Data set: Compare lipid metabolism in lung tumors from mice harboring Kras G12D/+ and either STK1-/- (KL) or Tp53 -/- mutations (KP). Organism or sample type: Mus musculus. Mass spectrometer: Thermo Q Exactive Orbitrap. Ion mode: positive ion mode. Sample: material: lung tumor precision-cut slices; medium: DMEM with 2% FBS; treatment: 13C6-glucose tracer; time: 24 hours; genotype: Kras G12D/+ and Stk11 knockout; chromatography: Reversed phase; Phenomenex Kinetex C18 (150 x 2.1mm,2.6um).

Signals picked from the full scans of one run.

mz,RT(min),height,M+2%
886.579,11.01,7.1e6,-
613.518,11.01,2.7e6,-
1425.015,11.01,1.4e6,55
1458.045,11.01,1.0e6,-
731.532,11.02,4.3e6,-
1367.041,11.02,2.5e6,105
1371.055,11.02,2.4e6,79
737.552,11.02,6.7e5,-
700.487,11.03,4.9e6,-
855.652,11.03,4.6e6,16
1359.014,11.03,4.4e6,44
755.531,11.03,3.9e6,-
784.550,11.03,1.3e6,-
873.546,11.03,1.0e6,-
616.528,11.03,9.4e5,-
820.547,11.04,5.3e6,-
1365.034,11.04,2.0e6,-
890.573,11.04,1.9e6,-
614.521,11.04,1.4e6,-
588.534,11.04,1.1e6,-
703.496,11.04,8.6e5,-
1459.049,11.04,8.0e5,-
893.583,11.04,6.6e5,-
862.579,11.05,2.1e6,-
867.535,11.05,8.9e5,-
826.650,11.05,7.4e5,-
1496.040,11.05,6.1e5,-
1401.015,11.06,4.5e6,47
696.474,11.06,1.4e6,-
561.523,11.06,1.2e6,-
708.605,11.06,1.2e6,-
731.738,11.06,8.6e5,-
1426.098,11.06,7.3e5,-
1412.052,11.06,7.2e5,-
1429.110,11.06,7.0e5,-
764.522,11.06,6.8e5,-
576.586,11.07,6.3e6,-
562.539,11.07,5.9e6,-
563.543,11.07,5.0e6,-
582.606,11.07,3.8e6,-
561.536,11.07,3.6e6,-
575.583,11.07,2.6e6,-
1081.698,11.07,2.6e6,22
745.498,11.07,2.2e6,-
1407.035,11.07,2.1e6,-
741.576,11.07,2.0e6,-
584.613,11.07,2.0e6,-
770.643,11.07,1.9e6,-
772.650,11.07,1.8e6,65
743.584,11.07,1.5e6,-
753.616,11.07,1.5e6,79
751.609,11.07,1.1e6,-
764.623,11.07,9.2e5,-
1568.060,11.07,8.6e5,-
949.699,11.07,7.9e5,-
618.226,11.07,7.0e5,-
760.547,11.07,6.8e5,-
1592.061,11.07,6.6e5,-
729.536,11.08,6.5e6,-
580.600,11.08,6.3e6,-
570.566,11.08,4.7e6,-
560.533,11.08,3.8e6,-
574.580,11.08,3.5e6,-
743.553,11.08,3.4e6,38
758.603,11.08,3.3e6,89
572.573,11.08,2.6e6,-
756.596,11.08,2.6e6,-
1446.026,11.08,2.1e6,39
573.576,11.08,1.9e6,-
558.526,11.08,1.9e6,-
739.570,11.08,1.9e6,-
752.582,11.08,1.8e6,-
768.636,11.08,1.5e6,-
749.551,11.08,1.4e6,-
1065.703,11.08,1.4e6,-
649.401,11.08,1.3e6,-
762.616,11.08,1.1e6,-
737.564,11.08,1.0e6,-
749.603,11.08,9.0e5,-
750.576,11.08,8.8e5,-
751.580,11.08,7.4e5,-
745.590,11.08,6.6e5,-
798.563,11.08,4.5e6,-
739.526,11.08,2.4e6,-
754.589,11.08,2.1e6,-
559.529,11.08,1.7e6,-
766.629,11.08,1.4e6,-
738.566,11.08,1.0e6,-
825.646,11.08,9.9e5,-
1560.058,11.08,9.5e5,62
756.517,11.08,8.7e5,-
735.557,11.08,7.9e5,-
636.458,11.08,7.9e5,-
738.506,11.08,7.0e5,-
747.596,11.08,7.0e5,-
757.630,11.08,6.9e5,-
823.547,11.09,2.7e6,-
776.578,11.09,2.6e6,-
787.525,11.09,2.5e6,-
826.558,11.09,1.1e6,-
